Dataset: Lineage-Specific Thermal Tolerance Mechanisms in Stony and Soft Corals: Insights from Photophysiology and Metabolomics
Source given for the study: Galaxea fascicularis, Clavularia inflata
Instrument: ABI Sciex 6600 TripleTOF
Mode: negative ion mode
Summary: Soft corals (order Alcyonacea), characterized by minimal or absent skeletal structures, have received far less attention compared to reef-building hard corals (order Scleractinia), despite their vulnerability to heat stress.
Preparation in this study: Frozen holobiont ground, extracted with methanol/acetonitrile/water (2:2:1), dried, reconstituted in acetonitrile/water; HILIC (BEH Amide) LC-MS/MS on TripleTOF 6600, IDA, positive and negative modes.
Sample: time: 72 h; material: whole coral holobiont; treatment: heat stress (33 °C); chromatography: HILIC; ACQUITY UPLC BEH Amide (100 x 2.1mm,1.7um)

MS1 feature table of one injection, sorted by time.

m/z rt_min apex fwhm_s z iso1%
243.175 1.95 2.9e6 3 - -
227.202 1.95 1.9e6 7 - -
259.170 1.95 1.9e6 5 - -
502.248 1.95 1.6e6 3 - -
231.062 1.95 1.4e6 8 - -
660.445 1.95 1.3e6 4 - -
480.337 1.95 1.2e6 9 - -
85.008 1.95 9.7e5 5 - -
248.963 1.95 9.4e5 11 - -
162.049 1.95 8.9e5 44 - -
639.435 1.95 8.3e5 5 - -
140.035 1.95 7.5e5 18 - -
678.444 1.96 1.0e7 7 1 36
610.407 1.96 9.6e6 10 1 38
637.429 1.96 9.5e6 7 - -
136.991 1.96 3.8e6 7 - -
664.426 1.96 3.4e6 9 1 33
143.035 1.96 3.1e6 79 - -
79.957 1.96 3.0e6 7 - -
209.118 1.96 2.3e6 5 - -
183.048 1.96 1.5e6 7 - -
166.018 1.96 1.5e6 7 - -
86.001 1.96 1.3e6 6 - -
852.587 1.96 1.1e6 6 - -
241.160 1.96 1.1e6 5 - -
73.029 1.96 1.0e6 9 - -
293.212 1.96 9.4e5 32 - -
620.438 1.96 8.8e5 4 - -
214.954 1.96 8.1e5 12 - -
152.035 1.96 7.7e5 20 - -
148.015 1.96 7.1e5 15 - -
114.936 1.96 7.1e5 17 - -
95.952 1.97 6.2e6 7 - -
754.584 1.97 4.5e6 7 1 51
617.439 1.97 3.3e6 5 1 43
677.370 1.97 1.7e6 15 - -
453.159 1.97 1.5e6 7 - -
381.265 1.97 7.8e5 5 - -
634.454 1.97 7.3e5 5 - -
158.036 1.97 6.9e5 4 - -
132.032 1.97 6.4e5 11 - -
173.058 1.97 6.4e5 4 - -
106.041 1.98 9.6e6 61 - -
623.413 1.98 3.8e6 5 1 43
572.417 1.98 3.8e6 7 1 44
740.568 1.98 3.7e6 5 1 33
596.394 1.98 3.6e6 7 1 37
650.230 1.98 2.3e6 5 - -
633.215 1.98 1.4e6 6 - -
452.305 1.98 1.3e6 9 - -
232.042 1.98 1.2e6 8 - -
282.076 1.98 1.0e6 7 - -
419.208 1.98 9.4e5 8 - -
243.066 1.98 9.0e5 3 - -
314.001 1.98 7.7e5 7 - -
789.549 1.98 7.7e5 4 - -
847.303 1.98 7.6e5 3 - -
650.413 1.99 9.6e6 7 1 33
87.020 1.99 8.2e6 38 - -
119.976 1.99 5.0e6 16 - -
259.061 1.99 4.7e6 8 - -
242.070 1.99 2.3e6 6 - -
300.087 1.99 2.2e6 9 - -
603.423 1.99 1.8e6 5 - -
167.036 1.99 1.5e6 87 - -
631.418 1.99 1.1e6 4 - -
98.956 1.99 8.5e5 6 - -
209.058 1.99 7.3e5 40 - -
173.036 1.99 6.0e5 5 - -
799.562 2.00 5.0e6 20 - -
632.414 2.00 1.9e6 5 - -
822.499 2.00 1.8e6 3 - -
321.171 2.00 1.7e6 30 - -
197.118 2.00 1.7e6 3 - -
80.729 2.00 1.1e6 3 - -
162.056 2.00 9.9e5 16 - -
293.916 2.00 7.1e5 5 - -
819.552 2.00 6.5e5 12 - -
168.016 2.00 6.0e5 4 - -
570.401 2.02 5.1e6 5 1 40
606.422 2.02 2.3e6 5 - -
637.471 2.02 1.2e6 5 - -
593.403 2.02 9.3e5 5 - -
227.067 2.02 9.0e5 9 - -
121.052 2.02 8.3e5 38 - -
589.407 2.03 8.9e6 5 1 32
135.045 2.03 2.2e6 7 - -
592.407 2.03 1.4e6 6 - -
271.207 2.03 1.1e6 7 - -
898.626 2.03 9.8e5 9 - -
202.072 2.03 8.4e5 7 - -
136.999 2.03 7.9e5 14 - -
213.113 2.03 7.7e5 14 - -
94.030 2.03 7.2e5 4 - -
311.296 2.03 6.4e5 5 - -
544.386 2.04 4.7e6 6 - -
132.045 2.04 3.2e6 16 - -
315.197 2.04 2.3e6 22 - -
297.171 2.04 1.3e6 5 - -
133.015 2.04 9.2e5 24 - -
708.417 2.04 8.7e5 5 - -
150.056 2.05 2.4e6 22 - -
828.596 2.05 1.3e6 10 - -
126.031 2.05 9.8e5 81 - -
173.047 2.05 8.0e5 4 - -
329.176 2.05 7.4e5 6 - -
575.393 2.05 7.2e5 3 - -
148.052 2.05 5.7e5 5 - -
274.003 2.06 9.1e6 20 - -
216.998 2.06 4.6e6 16 - -
568.362 2.06 2.1e6 5 - -
595.382 2.06 2.1e6 4 - -
107.036 2.06 2.0e6 114 - -
279.160 2.06 1.5e6 5 - -
172.063 2.06 1.4e6 75 - -
698.520 2.06 1.4e6 6 - -
297.244 2.06 1.1e6 34 - -
295.228 2.06 9.4e5 30 - -
879.503 2.06 9.3e5 11 - -
749.528 2.06 9.3e5 9 - -
134.895 2.06 7.3e5 9 - -
94.981 2.07 7.1e6 20 - -
393.192 2.07 3.2e6 18 1 27
304.812 2.07 9.1e5 25 - -
103.017 2.07 8.1e5 10 - -
107.050 2.07 5.7e5 6 - -
135.045 2.08 2.7e6 14 - -
197.065 2.08 1.8e6 24 - -
554.347 2.08 1.1e6 5 - -
716.524 2.08 7.4e5 7 - -
268.049 2.08 7.2e5 18 - -
882.520 2.08 6.9e5 7 - -
216.006 2.09 8.8e6 18 - -
200.986 2.09 5.5e6 21 1 11
243.017 2.09 2.5e6 16 - -
492.310 2.09 2.3e6 7 - -
157.087 2.09 2.2e6 15 - -
800.565 2.09 2.0e6 22 - -
214.997 2.09 1.7e6 11 - -
421.273 2.09 1.3e6 14 - -
275.006 2.09 1.1e6 17 - -
581.366 2.09 1.0e6 5 - -
739.431 2.09 1.0e6 7 - -
348.190 2.09 9.3e5 30 - -
725.512 2.09 8.2e5 5 - -
698.486 2.09 7.9e5 7 - -
110.025 2.09 7.6e5 38 - -
214.007 2.09 5.6e5 7 - -
163.026 2.09 5.3e5 7 - -
214.018 2.10 3.0e6 17 - -
121.030 2.10 2.4e6 20 - -
72.993 2.10 2.3e6 62 - -
145.052 2.10 1.2e6 95 - -
697.481 2.10 9.0e5 18 - -
159.068 2.10 8.7e5 18 - -
95.014 2.10 8.5e5 53 - -
212.057 2.10 7.2e5 19 - -
138.031 2.10 7.1e5 8 - -
930.530 2.10 7.1e5 13 - -
173.058 2.10 6.4e5 5 - -
285.271 2.10 6.2e5 15 - -
144.020 2.10 6.1e5 10 - -
493.245 2.10 5.7e5 3 - -
700.502 2.10 5.6e5 6 - -
883.534 2.11 8.1e6 17 1 53
269.212 2.11 5.8e6 27 1 18
271.228 2.11 3.1e6 26 - -
230.997 2.11 3.0e6 22 - -
881.518 2.11 1.4e6 26 - -
478.294 2.11 1.1e6 5 - -
165.056 2.11 9.4e5 16 - -
105.019 2.11 8.7e5 35 - -
267.197 2.11 7.8e5 18 - -
214.988 2.11 7.6e5 11 - -
165.020 2.11 6.2e5 7 - -
834.566 2.11 5.3e5 5 - -
409.043 2.13 1.3e6 22 - -
302.221 2.13 7.9e5 14 - -
506.325 2.13 7.5e5 6 - -
523.255 2.14 2.0e6 9 1 33
859.535 2.14 1.1e6 17 1 49
244.009 2.14 1.0e6 15 - -
640.471 2.14 9.6e5 9 - -
855.503 2.14 8.4e5 12 - -
257.212 2.14 7.8e5 14 - -
509.289 2.14 6.6e5 8 - -
931.539 2.14 6.3e5 11 - -
175.025 2.14 6.3e5 18 - -
149.011 2.14 6.2e5 13 - -
365.268 2.14 6.1e5 16 - -
94.013 2.14 6.0e5 6 - -
405.040 2.15 5.1e6 18 1 20
525.271 2.15 1.8e6 8 - -
216.981 2.15 1.3e6 91 - -
124.040 2.15 6.9e5 3 - -
813.583 2.15 6.3e5 7 - -
98.976 2.15 6.2e5 13 - -
208.063 2.15 5.9e5 5 - -
136.943 2.16 1.9e6 79 - -
765.483 2.16 1.1e6 25 - -
123.082 2.16 9.1e5 17 - -
73.029 2.16 6.9e5 13 - -
121.041 2.16 6.5e5 17 - -
559.473 2.16 6.1e5 7 - -
887.621 2.16 5.7e5 5 - -
172.026 2.16 5.2e5 6 - -
263.023 2.17 8.5e5 26 - -
234.016 2.17 8.0e5 20 - -
355.191 2.17 7.9e5 14 - -
74.004 2.17 7.8e5 17 - -
161.036 2.17 6.1e5 13 - -
227.202 2.17 6.1e5 10 - -
124.015 2.17 5.4e5 5 - -
408.040 2.18 6.8e6 20 - -
814.605 2.18 2.4e6 5 1 56
188.398 2.18 2.1e6 24 - -
247.008 2.18 1.8e6 16 - -
167.071 2.18 1.4e6 15 - -
620.430 2.18 1.2e6 7 - -
303.073 2.18 9.0e5 6 - -
522.274 2.18 7.6e5 8 - -
868.535 2.18 7.6e5 20 - -
856.603 2.18 6.5e5 8 - -
796.589 2.19 1.3e6 14 - -
125.024 2.19 1.2e6 50 - -
155.071 2.19 8.5e5 14 - -
329.176 2.19 6.9e5 11 - -
135.945 2.20 4.3e6 61 - -
157.052 2.20 2.3e6 100 - -
208.048 2.20 2.0e6 10 - -
137.941 2.20 1.6e6 57 - -
243.197 2.20 1.3e6 26 - -
169.052 2.20 1.1e6 87 - -
172.007 2.20 8.5e5 5 - -
72.009 2.20 8.1e5 39 - -
311.296 2.20 7.0e5 11 - -
187.026 2.20 6.2e5 19 - -
160.052 2.20 5.6e5 5 - -
309.134 2.21 7.8e6 18 1 20
233.013 2.21 3.5e6 19 - -
828.606 2.21 8.7e5 3 - -
96.057 2.21 8.2e5 38 - -
822.530 2.21 8.2e5 5 - -
294.120 2.21 7.5e5 5 - -
861.548 2.21 7.2e5 8 - -
969.524 2.22 1.9e6 6 1 50
857.606 2.22 1.1e6 15 - -
211.098 2.22 1.0e6 25 - -
954.530 2.22 8.5e5 15 - -
279.124 2.22 8.1e5 12 - -
847.560 2.22 7.9e5 6 - -
240.018 2.22 7.7e5 15 - -
94.013 2.22 6.2e5 8 - -
786.509 2.22 5.3e5 7 - -
164.002 2.24 4.5e6 12 - -
727.213 2.24 1.5e6 11 1 42
172.958 2.24 1.1e6 32 - -
377.233 2.24 8.5e5 25 - -
366.200 2.24 6.9e5 11 - -
581.300 2.24 6.0e5 7 - -
347.186 2.25 3.3e6 34 - -
537.489 2.25 1.2e6 10 - -
540.285 2.25 1.1e6 15 - -
692.201 2.25 8.3e5 5 - -
758.539 2.25 7.4e5 3 - -
481.258 2.26 7.2e6 26 1 25
260.024 2.26 8.1e5 12 - -
708.196 2.26 8.0e5 9 - -
561.179 2.26 6.9e5 4 - -
83.001 2.26 6.7e5 10 - -
271.207 2.26 6.3e5 5 - -
140.035 2.26 6.2e5 10 - -
175.051 2.26 5.5e5 6 - -
190.018 2.27 6.0e6 9 - -
242.176 2.27 2.3e6 16 - -
798.612 2.27 2.2e6 5 1 55
841.590 2.27 2.1e6 7 - -
899.544 2.27 1.3e6 15 - -
1043.540 2.28 2.7e6 5 1 60
297.066 2.28 2.5e6 7 - -
407.208 2.28 1.0e6 32 - -
171.030 2.28 9.1e5 30 - -
901.544 2.28 8.4e5 19 - -
140.986 2.28 7.0e5 5 - -
756.555 2.28 6.4e5 5 - -
605.168 2.28 5.9e5 3 - -
269.249 2.28 5.7e5 9 - -
936.575 2.29 2.7e6 4 1 67
919.560 2.29 2.3e6 3 1 63
523.474 2.29 1.4e6 9 1 37
493.190 2.29 1.3e6 13 - -
179.071 2.29 8.4e5 19 - -
124.040 2.29 6.2e5 11 - -
902.613 2.29 6.2e5 5 - -
183.103 2.30 7.2e6 15 1 14
862.540 2.30 2.1e6 3 - -
898.544 2.30 2.1e6 11 - -
509.458 2.30 1.7e6 7 1 41
227.997 2.30 1.3e6 49 - -
97.041 2.30 1.2e6 84 - -
495.442 2.30 1.1e6 10 - -
699.495 2.30 8.0e5 17 - -
208.063 2.30 6.4e5 6 - -
493.427 2.30 6.2e5 5 - -
79.030 2.31 1.1e7 39 - -
930.610 2.31 1.0e7 3 1 63
913.595 2.31 6.5e6 3 1 62
856.570 2.31 3.9e6 3 - -
811.516 2.31 2.3e6 3 1 69
142.041 2.31 1.6e6 45 - -
497.325 2.31 1.2e6 13 - -
871.584 2.31 8.3e5 3 - -
784.513 2.31 8.0e5 11 - -
148.063 2.31 7.1e5 9 - -
507.442 2.31 6.6e5 6 - -
176.035 2.31 6.6e5 13 - -
558.286 2.32 8.6e5 3 - -
277.108 2.32 5.3e5 6 - -
1017.524 2.33 2.3e6 5 1 49
892.607 2.33 1.7e6 3 - -
165.092 2.33 1.2e6 16 - -
173.058 2.33 7.5e5 26 - -
342.265 2.33 6.7e5 11 - -
850.601 2.33 6.3e5 3 - -
735.534 2.35 3.9e6 5 - -
709.517 2.35 2.0e6 6 1 55
898.629 2.35 2.0e6 4 1 53
83.394 2.35 1.2e6 3 - -
875.592 2.35 9.3e5 5 - -
833.584 2.35 8.3e5 3 - -
894.624 2.35 7.5e5 3 - -
136.999 2.35 5.7e5 10 - -
868.606 2.36 5.3e6 5 1 59
794.608 2.36 4.8e6 5 1 47
778.576 2.36 4.5e6 5 1 75
852.613 2.36 4.5e6 4 - -
851.591 2.36 3.5e6 5 - -
857.601 2.36 3.3e6 4 - -
835.600 2.36 3.1e6 4 1 64
774.545 2.36 2.4e6 5 - -
849.574 2.36 2.2e6 5 - -
880.619 2.36 1.8e6 5 - -
94.960 2.36 1.6e6 5 - -
864.623 2.36 1.6e6 5 - -
865.627 2.36 1.4e6 4 - -
86.733 2.36 1.2e6 3 - -
93.069 2.36 1.1e6 3 - -
322.094 2.36 1.1e6 5 - -
478.294 2.36 1.0e6 3 - -
95.071 2.36 8.1e5 3 - -
984.578 2.36 7.2e5 5 - -
161.036 2.36 7.1e5 15 - -
173.036 2.36 6.0e5 5 - -
303.233 2.37 9.5e6 3 1 24
997.556 2.37 8.4e6 5 1 64
823.599 2.37 7.7e6 4 1 47
353.233 2.37 5.9e6 20 - -
864.575 2.37 4.8e6 4 1 55
790.539 2.37 4.4e6 6 1 54
377.246 2.37 3.6e6 3 - -
866.589 2.37 3.3e6 4 1 51
794.569 2.37 3.2e6 9 1 47
847.559 2.37 3.1e6 4 1 56
776.560 2.37 3.0e6 6 1 57
764.561 2.37 2.8e6 5 1 67
792.555 2.37 2.7e6 7 1 43
83.395 2.37 1.9e6 3 - -
543.281 2.37 1.5e6 6 - -
125.036 2.37 1.1e6 36 - -
829.571 2.37 1.1e6 3 - -
112.040 2.37 1.0e6 38 - -
83.506 2.37 9.3e5 3 - -
180.030 2.37 8.9e5 26 - -
832.589 2.37 8.8e5 3 - -
73.029 2.37 6.6e5 6 - -
464.315 2.37 5.8e5 5 - -
153.031 2.37 5.6e5 5 - -
736.531 2.38 1.0e7 5 1 47
87.020 2.38 8.9e6 21 - -
823.559 2.38 4.7e6 4 - -
746.515 2.38 3.3e6 4 1 56
327.233 2.38 2.4e6 5 - -
708.508 2.38 2.2e6 4 - -
812.583 2.38 2.1e6 5 - -
734.514 2.38 1.9e6 5 - -
707.502 2.38 1.8e6 5 - -
807.566 2.38 1.5e6 6 - -
437.338 2.38 1.1e6 7 - -
183.042 2.38 8.6e5 38 - -
762.545 2.38 8.1e5 4 - -
144.057 2.38 8.0e5 22 - -
681.486 2.38 7.3e5 3 - -
188.047 2.38 6.5e5 13 - -
840.574 2.39 7.7e6 4 - -
722.515 2.39 6.3e6 5 1 41
159.103 2.39 5.0e6 19 - -
739.515 2.39 4.8e6 4 - -
720.498 2.39 2.9e6 5 1 33
541.266 2.39 2.0e6 11 - -
798.591 2.39 1.8e6 3 - -
